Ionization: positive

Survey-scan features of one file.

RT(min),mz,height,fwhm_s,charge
8.28,626.398,3.8e3,3,-
8.28,359.240,8.5e3,67,-
8.28,280.098,5.2e3,3,-
8.28,812.602,4.3e3,9,-
8.29,357.138,9.0e3,73,-
8.29,177.113,3.5e3,49,-
8.29,336.326,8.3e3,3,1
8.29,766.569,4.5e3,2,-
8.30,516.386,6.4e3,28,-
8.30,568.427,5.9e3,3,1
8.30,768.579,7.4e3,8,-
8.30,163.098,5.1e3,50,-
8.31,217.107,1.2e4,4,-
8.32,744.581,3.9e3,2,-
8.32,443.248,3.5e3,3,-
8.34,149.082,6.2e3,89,-
8.34,280.098,5.0e3,2,-
8.36,337.104,3.8e3,11,-
8.36,312.090,6.7e3,3,1
8.36,341.302,5.8e3,3,1
8.36,766.572,4.6e3,3,-
8.37,312.093,6.1e3,2,1
8.37,280.095,4.8e3,1,-
8.38,685.433,2.2e4,14,1
8.38,633.148,9.1e3,3,1
8.38,754.531,7.1e3,4,-
8.38,371.102,4.0e3,3,-
8.38,355.069,3.8e3,3,1
8.39,788.609,7.6e3,4,-
8.39,607.391,5.1e3,11,-
8.39,230.141,4.3e3,6,-
8.40,406.268,7.4e3,12,-
8.41,766.567,3.8e3,5,-
8.41,522.597,1.5e4,4,1
8.42,709.511,1.7e4,15,1
8.42,820.609,4.7e3,4,-
8.43,230.141,4.4e3,3,-
8.43,754.535,5.8e3,6,-
8.43,284.292,3.9e3,9,-
8.44,867.545,3.5e3,5,-
